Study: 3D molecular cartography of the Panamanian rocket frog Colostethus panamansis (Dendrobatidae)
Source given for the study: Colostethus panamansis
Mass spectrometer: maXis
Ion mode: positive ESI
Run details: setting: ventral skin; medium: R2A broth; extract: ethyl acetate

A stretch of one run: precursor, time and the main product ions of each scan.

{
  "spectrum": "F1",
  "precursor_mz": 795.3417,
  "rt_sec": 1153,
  "mz_array": [139.9494,177.0905,179.0723,193.0893,195.0639,212.0246,221.0685,237.0867,252.9479,285.1354,287.1408,305.2337,309.1317,335.1869,343.0966,353.2032,379.2784,419.0027,536.2061,611.3704,705.3434,795.3425],
  "intensity_array": [9,8,9,8,6,7,22,7,7,7,9,7,8,11,8,8,7,8,7,7,14,100]
}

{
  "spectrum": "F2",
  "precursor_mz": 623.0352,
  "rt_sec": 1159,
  "mz_array": [245.9362,269.9357,274.9341,287.9443,289.9428,290.9245,331.9530,333.9476,351.9580,393.9704,413.9775,415.9724,455.9857,457.9816,475.9918,477.9865,478.9662,540.0055,541.0109,558.0195,559.0226,623.0319],
  "intensity_array": [5,5,5,6,12,5,14,6,10,21,16,15,16,7,21,38,4,98,11,28,6,100]
}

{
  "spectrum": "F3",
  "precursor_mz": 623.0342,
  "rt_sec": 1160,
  "mz_array": [245.9391,287.9471,289.9404,329.9591,331.9536,333.9505,351.9637,353.9566,391.9668,393.9708,413.9776,415.9722,455.9871,457.9898,475.9932,477.9914,478.9904,540.0061,541.0107,558.0161,602.0166,623.0312],
  "intensity_array": [5,6,10,7,10,7,9,6,5,20,17,11,16,7,18,34,7,100,12,31,5,91]
}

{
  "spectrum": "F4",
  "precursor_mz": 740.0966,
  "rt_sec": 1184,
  "mz_array": [103.1272,113.0229,113.0451,121.1050,123.0582,141.0509,148.9343,164.9299,185.0796,221.1579,242.1369,257.1649,278.2827,327.1321,365.2450,375.1774,447.0372,453.3698,555.0143,679.0069,738.4813,740.0958],
  "intensity_array": [6,5,8,5,4,6,6,4,14,5,30,5,6,5,5,6,5,5,5,5,5,100]
}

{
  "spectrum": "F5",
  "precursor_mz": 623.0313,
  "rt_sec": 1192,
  "mz_array": [125.9930,269.9407,274.9280,287.9477,291.9396,331.9501,333.9491,351.9561,393.9737,395.9674,413.9766,415.9761,455.9909,457.9825,475.9965,477.9879,478.9852,540.0057,541.0074,558.0183,559.0169,623.0331],
  "intensity_array": [5,7,5,6,5,10,6,7,19,4,10,12,19,11,23,33,5,86,10,26,6,100]
}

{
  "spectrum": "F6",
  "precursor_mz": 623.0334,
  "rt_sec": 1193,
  "mz_array": [204.9700,287.9506,289.9420,291.9398,311.9477,331.9547,349.9666,351.9625,353.9571,393.9683,394.9698,413.9790,415.9737,455.9861,457.9820,475.9937,477.9914,478.9959,540.0075,541.0024,558.0175,623.0299],
  "intensity_array": [4,5,12,7,9,5,5,7,4,24,4,13,10,19,6,23,32,5,84,6,26,100]
}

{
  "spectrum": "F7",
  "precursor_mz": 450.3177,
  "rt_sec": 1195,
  "mz_array": [96.9960,101.0547,127.0409,175.1497,187.0363,193.1267,193.1495,209.0800,228.2295,262.1468,273.1467,335.3484,345.2241,358.3025,360.2231,360.3212,361.2080,387.2010,389.1819,411.2152,448.3972,450.3127],
  "intensity_array": [33,32,27,26,31,32,26,29,30,26,55,27,36,33,32,85,26,38,32,26,26,100]
}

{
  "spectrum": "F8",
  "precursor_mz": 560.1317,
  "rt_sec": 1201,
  "mz_array": [111.1189,117.0939,123.1199,133.0820,221.1243,223.0634,224.0692,226.0616,227.0396,300.0558,319.1751,335.3407,357.0747,358.0735,359.0705,374.1025,391.2733,471.4174,472.3857,524.8311,557.4839,560.1290],
  "intensity_array": [12,17,13,19,12,27,19,12,39,15,12,15,13,15,12,20,13,14,12,13,15,100]
}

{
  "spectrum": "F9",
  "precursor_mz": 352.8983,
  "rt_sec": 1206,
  "mz_array": [158.9615,164.9952,166.1056,179.0679,185.0603,193.1284,211.0606,216.9246,219.1040,219.1420,221.0205,238.1170,251.1404,293.1385,294.1353,294.1615,306.1716,307.1615,316.2136,351.1318,351.1880,351.2469],
  "intensity_array": [100,36,29,35,36,37,30,72,41,42,30,33,31,69,29,31,28,70,27,34,37,28]
}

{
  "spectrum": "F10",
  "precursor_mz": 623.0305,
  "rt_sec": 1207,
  "mz_array": [158.9643,216.9241,226.9518,310.0273,311.9413,331.9497,351.9589,352.8949,353.9640,393.9732,411.9782,413.9842,415.9686,455.9927,457.9908,475.9915,477.9909,478.9799,540.0056,541.0285,558.0181,623.0355],
  "intensity_array": [20,23,36,8,11,20,18,8,10,28,8,10,11,13,8,26,25,10,100,11,23,87]
}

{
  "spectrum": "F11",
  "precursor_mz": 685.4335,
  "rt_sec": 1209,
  "mz_array": [123.0441,158.9622,159.0345,212.8128,216.9236,218.9128,221.0080,226.9529,251.0342,258.0269,301.1871,325.0467,343.2260,344.2313,345.8748,352.9018,354.8952,360.2906,362.2539,573.2841,589.3867,685.4366],
  "intensity_array": [3,3,3,4,22,7,3,21,3,3,3,3,5,3,4,6,5,3,3,4,3,100]
}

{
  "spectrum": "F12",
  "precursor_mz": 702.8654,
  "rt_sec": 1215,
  "mz_array": [158.9643,226.9520,294.9390,362.9263,430.9085],
  "intensity_array": [17,100,5,11,2]
}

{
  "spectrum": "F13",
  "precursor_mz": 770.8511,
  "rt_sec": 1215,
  "mz_array": [158.9643,159.9685,175.0356,181.0809,226.9520,227.9575,251.0391,294.9405,362.9251,377.2538,430.9125],
  "intensity_array": [16,2,3,3,100,2,3,6,22,2,12]
}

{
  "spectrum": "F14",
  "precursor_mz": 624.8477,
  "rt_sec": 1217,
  "mz_array": [158.9642,216.9229,218.9194,226.9518,393.9763,413.9786,455.9868,475.9992,477.9883,540.0061,541.0044,558.0211,622.0289,623.0314],
  "intensity_array": [10,14,4,21,2,2,2,3,5,9,2,3,100,13]
}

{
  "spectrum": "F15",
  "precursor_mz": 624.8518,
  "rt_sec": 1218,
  "mz_array": [158.9643,216.9221,218.9170,226.9496,287.1345,310.3039,333.9618,349.9658,352.9014,393.9733,413.9761,415.9669,455.9813,475.9923,477.9920,540.0068,541.0102,558.0141,559.0154,622.0288,623.0325],
  "intensity_array": [14,17,5,26,2,2,3,2,5,4,3,3,5,4,5,16,3,5,2,100,18]
}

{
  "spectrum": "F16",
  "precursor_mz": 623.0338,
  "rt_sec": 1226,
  "mz_array": [229.9209,289.9479,290.9235,291.9396,329.9540,331.9563,351.9662,353.9537,371.9667,373.9632,393.9737,395.9717,413.9739,415.9689,455.9865,457.9839,475.9933,477.9883,540.0053,541.0167,558.0120,623.0300],
  "intensity_array": [5,6,6,5,8,12,5,9,5,5,18,7,14,11,16,6,18,39,91,11,34,100]
}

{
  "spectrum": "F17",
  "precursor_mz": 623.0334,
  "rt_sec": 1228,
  "mz_array": [125.9896,290.9277,291.9363,329.9568,331.9533,333.9530,351.9594,373.9642,393.9695,395.9639,413.9792,415.9704,455.9883,457.9838,475.9919,477.9912,478.9914,540.0069,541.0090,558.0176,602.0203,623.0322],
  "intensity_array": [4,9,4,4,9,4,6,4,18,4,13,15,15,7,18,42,5,82,13,28,5,100]
}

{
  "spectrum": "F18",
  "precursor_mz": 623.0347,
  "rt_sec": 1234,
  "mz_array": [269.9386,289.9444,329.9569,331.9560,349.9648,351.9598,373.9668,393.9694,395.9666,413.9776,415.9717,416.9622,455.9872,457.9849,475.9938,477.9876,540.0062,541.0099,558.0161,559.0232,623.0314],
  "intensity_array": [6,6,5,10,4,8,4,24,5,12,15,4,17,5,17,27,80,9,30,4,100]
}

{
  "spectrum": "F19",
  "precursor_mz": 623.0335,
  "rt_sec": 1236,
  "mz_array": [125.9937,269.9338,274.9347,289.9435,309.9514,331.9522,351.9626,353.9513,393.9698,413.9774,415.9730,455.9859,457.9807,475.9918,477.9902,540.0066,541.0081,558.0162,559.0197,623.0318],
  "intensity_array": [4,3,3,4,4,8,6,3,18,10,11,15,4,19,26,77,8,25,3,100]
}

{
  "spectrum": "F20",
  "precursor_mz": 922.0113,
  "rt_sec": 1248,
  "mz_array": [200.9480,301.1789,305.2424,306.9251,383.7931,456.8427,570.2318,580.9290,600.4194,601.9607,609.5815,719.6299,742.7025,777.1286,777.7472,793.4907,808.0074,809.6054,827.4965,831.5518,922.0157],
  "intensity_array": [8,6,6,8,9,6,7,7,5,5,5,5,7,7,5,5,7,6,5,5,100]
}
